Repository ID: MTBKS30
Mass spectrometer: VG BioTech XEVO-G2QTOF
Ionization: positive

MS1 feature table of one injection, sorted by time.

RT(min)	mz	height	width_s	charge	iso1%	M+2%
0.96	158.117	4.2e2	2	-	-	-
0.96	441.107	3.6e2	1	-	-	-
0.96	410.018	3.3e2	1	-	-	-
0.96	495.019	5.1e2	1	-	-	-
0.96	271.080	4.8e2	2	-	-	-
0.96	577.099	4.3e2	1	-	-	-
0.96	131.124	3.3e2	1	-	-	-
0.96	307.083	6.6e2	3	-	-	-
0.96	384.086	5.4e2	2	-	-	-
0.96	326.118	4.6e2	2	-	-	-
0.96	351.071	3.9e2	2	-	-	-
0.96	712.192	3.7e2	1	2	62	-
0.96	277.974	3.6e2	1	-	-	-
0.96	128.070	3.2e2	3	-	-	-
0.96	70.064	3.0e2	1	-	-	-
0.96	354.610	2.9e2	1	-	-	-
0.96	174.075	6.9e2	3	-	-	-
0.96	525.161	5.7e2	2	1	43	-
0.96	175.024	4.2e2	3	-	-	-
0.96	246.059	4.2e2	1	-	-	-
0.96	133.141	3.2e2	2	-	-	-
0.96	264.023	3.1e2	2	-	-	-
0.96	163.057	6.8e2	1	-	-	-
0.96	354.103	6.5e2	2	-	-	-
0.96	739.147	5.0e2	1	-	-	-
0.96	335.073	4.8e2	3	-	-	-
0.96	337.090	4.2e2	1	-	-	-
0.96	378.020	3.0e2	1	-	-	-
0.97	397.036	5.8e2	2	-	-	-
0.97	152.056	5.4e2	3	-	-	-
0.97	456.056	3.2e2	1	-	-	-
0.97	187.107	2.9e2	1	-	-	-
0.97	204.121	2.8e2	2	-	-	-
0.97	136.061	4.6e2	3	-	-	-
0.97	494.005	3.9e2	1	-	-	-
0.97	256.080	6.2e2	1	-	-	-
0.97	157.025	4.6e2	1	-	-	-
0.97	147.078	3.8e2	1	-	-	-
0.97	204.085	3.7e2	1	-	-	-
0.97	664.121	3.5e2	2	-	-	-
0.97	404.999	3.4e2	1	-	-	-
0.97	531.052	3.3e2	1	-	-	-
0.97	368.005	5.8e2	2	1	36	-
0.97	321.964	5.3e2	1	-	-	-
0.97	256.084	4.8e2	1	-	-	-
0.98	576.103	6.5e2	1	-	-	-
0.98	495.003	5.6e2	1	-	-	-
0.98	147.066	4.7e2	1	-	-	-
0.98	162.021	7.5e2	3	-	-	-
0.98	738.154	7.0e2	0	-	-	-
0.98	322.967	4.3e2	0	-	-	-
0.98	265.015	3.0e2	2	-	-	-
0.98	133.048	2.8e2	1	-	-	-
0.98	277.034	7.7e2	2	-	-	-
0.98	160.101	3.1e2	1	-	-	-
0.98	241.149	2.9e2	0	-	-	-
0.98	460.192	4.4e2	1	-	-	-
0.98	69.035	4.0e2	1	-	-	-
0.98	463.063	4.0e2	1	-	-	-
0.98	219.967	3.8e2	1	-	-	-
0.98	531.061	3.7e2	1	-	-	-
0.98	256.127	3.4e2	1	-	-	-
0.98	543.123	3.1e2	1	-	-	-
0.98	346.046	5.9e2	3	-	-	-
0.98	324.012	5.3e2	3	-	-	-
0.98	271.077	2.9e2	1	-	-	-
0.98	517.005	2.8e2	1	-	-	-
0.99	231.968	3.7e2	4	-	-	-
0.99	321.960	7.0e2	1	-	-	-
0.99	134.046	3.7e2	1	-	-	-
0.99	233.054	5.5e2	1	-	-	-
0.99	348.071	3.4e2	2	-	-	-
0.99	157.022	7.5e2	1	-	-	-
0.99	310.089	7.0e2	2	-	-	-
0.99	322.967	6.3e2	1	-	-	-
0.99	405.009	5.6e2	4	-	-	-
0.99	261.043	3.1e2	1	-	-	-
1.00	738.157	3.1e2	1	-	-	-
1.00	348.062	3.1e2	2	1	21	-
1.00	495.014	6.2e2	1	-	-	-
1.00	291.020	4.2e2	2	-	-	-
1.00	499.123	3.4e2	1	-	-	-
1.00	291.018	6.3e2	2	-	-	-
1.00	219.964	3.5e2	1	-	-	-
1.00	325.114	3.4e2	1	-	-	-
1.00	233.981	3.2e2	1	-	-	-
1.01	322.972	6.4e2	1	-	-	-
1.01	307.077	3.1e2	1	-	-	-
1.01	72.081	5.6e2	3	-	-	-
1.01	396.026	6.3e2	1	-	-	-
1.01	175.021	3.3e2	1	-	-	-
1.01	147.072	3.1e2	2	-	-	-
1.02	463.061	3.6e2	1	-	-	-
1.02	219.963	3.0e2	2	-	-	-
1.02	495.021	4.1e2	0	-	-	-
1.02	162.019	2.9e2	1	-	-	-
1.02	277.033	6.6e2	4	-	-	-
1.03	495.009	5.2e2	3	-	-	-
1.03	305.999	3.7e2	1	-	-	-
1.03	278.972	3.3e2	1	-	-	-
1.03	177.955	2.8e2	1	-	-	-
1.03	368.001	2.8e2	1	-	-	-
1.03	286.920	4.2e2	1	-	-	-
1.04	230.990	5.0e2	3	-	-	-
1.04	128.107	4.1e2	3	-	-	-
1.04	306.005	3.2e2	2	-	-	-
1.04	396.032	6.5e2	2	-	-	-
1.04	322.971	5.5e2	1	-	-	-
1.04	115.041	3.6e2	2	-	-	-
1.04	285.911	3.0e2	1	-	-	-
1.04	233.056	2.9e2	2	-	-	-
1.05	383.084	6.0e2	1	-	-	-
1.05	291.023	3.7e2	3	-	-	-
1.05	216.967	2.9e2	1	-	-	-
1.05	89.023	4.9e2	5	-	-	-
1.05	143.127	3.2e2	2	-	-	-
1.05	186.112	4.7e2	2	-	-	-
1.05	396.039	4.1e2	2	-	-	-
1.05	128.950	4.1e2	2	-	-	-
1.08	190.106	4.2e2	3	-	-	-
1.08	141.015	2.9e2	2	-	-	-
1.09	113.963	5.2e2	1	-	-	-
1.09	202.949	4.3e2	4	-	-	-
1.09	229.974	4.0e2	2	-	-	-
1.09	130.966	3.8e2	1	-	-	-
1.09	229.977	4.3e2	1	-	-	-
1.10	231.967	5.2e2	3	-	-	-
1.10	286.917	4.4e2	1	-	-	-
1.10	206.956	3.6e2	5	-	-	-
1.10	278.973	3.5e2	1	-	-	-
1.10	177.956	3.1e2	1	-	-	-
1.10	291.017	5.6e2	1	-	-	-
1.10	380.971	4.7e2	1	-	-	-
1.10	159.945	4.1e2	1	-	-	-
1.11	231.969	4.7e2	0	-	-	-
1.11	189.039	4.6e2	3	-	-	-
1.12	277.033	4.4e2	1	-	-	-
1.12	130.967	3.2e2	2	-	-	-
1.12	101.024	3.8e2	2	-	-	-
1.12	177.041	3.1e2	2	-	-	-
1.12	291.019	3.0e2	1	-	-	-
1.12	437.968	6.3e2	1	-	-	-
1.12	130.053	3.2e2	1	-	-	-
1.12	277.938	7.7e2	1	-	-	-
1.13	277.933	5.6e2	1	-	-	-
1.13	190.107	3.2e2	2	-	-	-
1.13	177.954	3.2e2	2	-	-	-
1.13	394.980	2.9e2	1	-	-	-
1.13	140.005	4.3e2	1	-	-	-
1.13	215.015	3.0e2	2	-	-	-
1.13	380.973	7.5e2	2	-	-	-
1.13	277.035	2.9e2	1	-	-	-
1.14	407.027	3.1e2	1	-	-	-
1.14	381.072	4.4e2	1	-	-	-
1.15	202.952	5.1e2	2	-	-	-
1.15	141.015	4.5e2	1	-	-	-
1.15	150.058	3.3e2	2	-	-	-
1.15	263.016	4.7e2	1	-	-	-
1.15	277.938	3.5e2	1	-	-	-
1.16	381.083	4.5e2	2	-	-	-
1.16	141.961	3.3e2	1	-	-	-
1.16	277.932	2.8e2	1	-	-	-
1.17	141.958	6.1e2	2	-	-	-
1.17	141.018	6.8e2	3	-	-	-
1.17	347.981	4.2e2	1	-	-	-
1.17	177.038	6.2e2	3	-	-	-
1.17	95.013	4.6e2	2	-	-	-
1.17	232.987	2.8e2	1	-	-	-
1.17	291.951	5.3e2	2	-	-	-
1.17	309.091	4.6e2	1	-	-	-
1.17	347.978	3.3e2	1	-	-	-
1.17	212.008	3.0e2	1	-	-	-
1.17	264.961	2.9e2	2	-	-	-
1.17	409.024	2.8e2	2	-	-	-
1.18	202.953	5.2e2	2	1	19	-
1.18	439.985	4.5e2	1	-	-	-
1.18	309.097	3.1e2	3	-	-	-
1.18	407.031	7.4e2	1	-	-	-
1.18	158.014	3.1e2	1	-	-	-
1.18	158.961	4.7e2	1	-	-	-
1.18	440.985	3.1e2	1	-	-	-
1.19	68.994	3.2e2	1	-	-	-
1.19	72.081	4.8e2	2	-	-	-
1.19	215.015	5.4e2	1	-	-	-
1.19	439.977	5.1e2	1	-	-	-
1.19	492.898	2.9e2	1	-	-	-
1.19	391.985	5.4e2	3	-	-	-
1.19	440.978	3.8e2	1	-	-	-
1.20	440.996	3.4e2	1	-	-	-
1.20	174.079	4.0e2	1	-	-	-
1.20	130.052	3.1e2	1	-	-	-
1.20	381.076	3.2e2	1	-	-	-
1.20	409.028	3.1e2	1	-	-	-
1.20	174.075	5.0e2	3	-	-	-
1.20	158.015	4.3e2	3	-	-	-
1.20	179.046	3.0e2	1	-	-	-
1.21	130.119	3.5e2	1	-	-	-
1.21	347.970	3.2e2	2	-	-	-
1.21	391.976	3.4e2	1	1	37	-
1.21	158.019	2.9e2	1	-	-	-
1.21	439.984	5.7e2	1	-	-	-
1.21	141.958	5.5e2	2	-	-	-
1.21	136.061	3.1e2	3	-	-	-
1.21	682.909	3.0e2	1	1	70	-
1.21	172.098	4.9e2	3	-	-	-
1.21	179.050	4.1e2	3	-	-	-
1.21	682.921	4.0e2	1	-	-	-
1.21	124.039	7.7e2	3	-	-	-
1.21	391.993	5.8e2	1	-	-	-
1.21	256.082	5.0e2	1	-	-	-
1.22	407.040	4.6e2	1	-	-	-
1.22	68.997	3.9e2	3	-	-	-
1.22	172.010	2.8e2	3	-	-	-
1.22	173.961	3.6e2	1	-	-	-
1.22	172.013	3.1e2	2	-	-	-
1.23	335.973	3.1e2	1	-	-	-
1.23	409.021	3.9e2	2	-	-	-
1.23	492.899	3.4e2	1	-	-	-
1.23	439.980	4.9e2	2	-	-	-
1.23	189.038	4.2e2	1	-	-	-
1.24	158.961	3.9e2	1	-	-	-
1.24	193.034	4.8e2	3	-	-	-
1.24	440.985	4.6e2	1	-	-	-
1.24	347.977	4.1e2	4	-	-	-
1.24	256.081	3.3e2	2	-	-	-
1.24	395.987	3.2e2	1	-	-	-
1.24	212.005	3.9e2	1	-	-	-
1.24	142.122	3.9e2	3	-	-	-
1.24	264.965	3.0e2	3	-	-	-
1.24	391.991	4.2e2	2	-	-	-
1.25	407.034	7.6e2	1	-	-	-
1.25	409.013	2.8e2	1	-	-	-
1.26	158.961	3.7e2	7	-	-	-
1.27	68.996	3.7e2	1	-	-	-
1.27	291.947	4.5e2	2	-	-	-
1.27	142.125	3.3e2	1	-	-	-
1.28	407.029	7.8e2	2	1	26	-
1.28	68.996	3.4e2	3	-	-	-
1.28	439.980	3.2e2	1	-	-	-
1.28	395.989	3.1e2	1	-	-	-
1.28	309.089	3.5e2	2	-	-	-
1.28	291.951	7.0e2	1	-	-	-
1.28	193.031	3.7e2	1	-	-	-
1.28	439.989	3.5e2	2	-	-	-
1.29	202.952	3.7e2	3	-	-	-
1.29	172.097	3.5e2	2	-	-	-
1.29	172.011	3.0e2	1	-	-	-
1.29	158.020	3.5e2	1	-	-	-
1.29	407.042	3.6e2	1	-	-	-
1.30	291.949	6.0e2	2	-	-	-
1.31	408.033	3.0e2	1	-	-	-
1.31	172.096	4.9e2	1	1	20	-
1.31	440.985	3.4e2	2	-	-	-
1.31	189.042	3.4e2	1	-	-	-
1.31	212.007	3.7e2	1	-	-	-
1.32	215.015	5.3e2	3	-	-	-
1.32	391.987	4.4e2	2	-	-	-
1.32	158.016	3.5e2	2	-	-	-
1.32	348.072	3.4e2	0	-	-	-
1.33	158.964	2.8e2	1	-	-	-
1.34	133.031	6.6e2	4	-	-	-
1.34	233.059	6.9e2	2	-	-	-
1.34	141.958	4.7e2	7	-	-	-
1.34	212.005	3.9e2	1	-	-	-
1.34	68.996	3.7e2	1	-	-	-
1.34	172.093	4.7e2	1	-	-	-
1.35	347.979	3.6e2	1	-	-	-
1.35	440.980	3.2e2	2	-	-	-
1.35	439.977	3.9e2	2	-	-	-
1.35	391.978	3.5e2	1	1	28	-
1.35	287.980	3.0e2	1	-	-	-
1.36	391.992	3.0e2	1	-	-	-
1.36	172.009	2.9e2	2	-	-	-
1.36	131.022	3.2e2	0	-	-	-
1.36	193.031	3.1e2	1	-	-	-
1.36	202.952	4.2e2	1	-	-	-
1.37	287.977	3.4e2	2	-	-	-
1.37	310.098	6.4e2	2	-	-	-
1.37	130.047	4.2e2	1	-	-	-
1.37	112.010	3.2e2	1	-	-	-
1.37	251.070	3.6e2	0	-	-	-
1.38	407.034	7.4e2	1	1	20	37
1.39	391.985	5.7e2	3	1	16	-
1.39	215.015	4.4e2	3	-	-	-
1.39	158.016	4.2e2	3	-	-	-
1.40	130.049	5.7e2	2	-	-	-
1.40	251.071	2.9e2	1	-	-	-
1.41	391.992	5.6e2	2	-	-	-
1.41	251.068	3.9e2	1	-	-	-
1.42	242.982	3.2e2	1	-	-	-
1.42	141.957	3.1e2	2	-	-	-
1.42	158.015	5.2e2	3	-	-	-
1.42	198.147	3.6e2	1	-	-	-
1.42	291.948	4.9e2	1	1	24	-
1.42	439.982	4.8e2	4	-	-	-
1.43	141.961	2.8e2	1	-	-	-
1.43	442.974	2.8e2	3	-	-	-
1.43	408.031	3.8e2	1	-	-	-
1.44	130.045	3.7e2	1	-	-	-
1.44	112.008	2.9e2	1	-	-	-
1.44	198.149	3.1e2	2	-	-	-
1.45	439.978	5.3e2	1	-	-	-
1.45	391.994	4.9e2	1	-	-	-
1.45	409.025	4.2e2	1	-	-	-
1.45	310.089	4.8e2	1	-	-	-
1.45	409.031	4.1e2	1	-	-	-
1.45	291.948	4.1e2	1	-	-	-
1.45	435.981	3.7e2	0	-	-	-
1.45	193.034	6.8e2	1	-	-	-
1.46	439.971	5.7e2	1	-	-	-
1.46	391.982	5.0e2	1	-	-	-
1.46	210.060	3.8e2	2	-	-	-
1.46	439.990	5.2e2	2	-	-	-
1.46	148.032	4.0e2	3	-	-	-
1.46	874.930	4.2e2	2	-	-	-
1.46	291.952	5.1e2	1	-	-	-
1.46	144.102	4.5e2	2	-	-	-
1.47	112.010	4.1e2	3	-	-	-
1.47	682.908	3.6e2	3	-	-	-
1.47	232.988	3.3e2	4	-	-	-
1.47	87.007	3.0e2	2	-	-	-
1.47	347.970	3.3e2	1	-	-	-
1.47	131.021	3.2e2	4	-	-	-
1.48	68.996	6.6e2	2	-	-	-
1.48	308.016	3.2e2	1	-	-	-
1.48	176.025	2.9e2	1	-	-	-
1.48	391.982	7.7e2	1	-	-	-
1.48	347.978	3.9e2	5	-	-	-
1.48	144.100	5.2e2	2	-	-	-
1.48	408.026	3.8e2	1	-	-	-
1.49	158.016	5.9e2	5	-	-	-
1.49	409.019	5.7e2	1	-	-	-
1.49	87.009	3.0e2	2	-	-	-
1.49	148.060	5.5e2	1	-	-	-
1.49	439.977	5.5e2	1	-	-	-
1.49	440.981	7.5e2	7	-	-	-
1.49	435.972	4.3e2	1	-	-	-
1.50	347.967	3.0e2	1	-	-	-
1.50	158.961	3.0e2	1	-	-	-
1.51	172.100	4.6e2	1	-	-	-
1.51	179.047	3.2e2	2	-	-	-
1.51	435.990	3.2e2	1	-	-	-
1.51	409.021	3.9e2	3	-	-	-
1.52	335.943	5.0e2	1	-	-	-
1.52	308.019	3.4e2	1	-	-	-
1.52	210.057	3.4e2	1	-	-	-
1.52	68.998	2.9e2	1	-	-	-
1.52	148.030	3.0e2	1	-	-	-
1.52	407.026	6.5e2	1	-	-	-
1.52	144.101	4.3e2	1	-	-	-
1.53	215.016	5.5e2	2	-	-	-
1.53	141.006	2.9e2	0	-	-	-
1.54	68.995	3.6e2	1	-	-	-
1.54	287.982	2.8e2	1	-	-	-
1.54	407.030	4.9e2	1	-	-	-
1.54	165.054	3.0e2	2	-	-	-
1.54	141.953	2.8e2	1	-	-	-
1.54	335.940	7.1e2	4	-	-	-
1.55	182.083	4.5e2	2	-	-	-
1.55	212.013	3.7e2	1	-	-	-
1.55	158.961	3.3e2	1	-	-	-
1.55	409.029	2.8e2	1	-	-	-
1.55	182.080	5.3e2	5	1	14	-
1.55	439.978	4.3e2	1	-	-	-
1.55	68.997	3.3e2	1	-	-	-
1.56	440.985	4.1e2	1	-	-	-
1.56	130.024	4.6e2	1	-	-	-
1.56	172.097	3.6e2	1	-	-	-
1.56	215.014	5.5e2	2	-	-	-
1.59	291.951	4.8e2	3	-	-	-
1.61	335.941	4.9e2	1	-	-	-
1.61	438.973	3.5e2	1	-	-	-
1.61	263.955	5.9e2	3	-	-	-
1.62	148.056	2.9e2	1	-	-	-
1.62	202.952	3.5e2	2	-	-	-
1.62	393.973	6.0e2	1	-	-	-
1.63	335.936	4.4e2	3	-	-	-
1.63	128.951	4.7e2	3	-	-	-
1.63	165.056	3.4e2	1	-	-	-
1.63	113.964	3.2e2	2	-	-	-
1.63	130.020	3.3e2	2	-	-	-
1.63	393.989	5.8e2	3	-	-	-
1.65	148.058	3.4e2	1	-	-	-
1.65	141.958	7.7e2	11	-	-	-
1.65	335.944	3.7e2	1	-	-	-
1.65	291.958	2.8e2	1	-	-	-
1.65	143.956	3.7e2	1	-	-	-
1.65	175.022	3.6e2	2	-	-	-
1.67	308.098	3.4e2	1	-	-	-
1.67	111.010	4.1e2	1	-	-	-
1.67	157.017	3.3e2	1	-	-	-
1.68	121.062	2.8e2	1	-	-	-
1.68	201.955	4.5e2	3	-	-	-
1.68	393.982	3.8e2	2	-	-	-
1.68	308.087	2.9e2	1	-	-	-
1.69	190.072	4.4e2	1	-	-	-
1.69	148.059	4.1e2	3	-	-	-
1.70	335.942	3.7e2	1	-	-	-
1.70	111.008	5.1e2	2	1	16	-
1.70	308.090	5.9e2	1	-	-	-
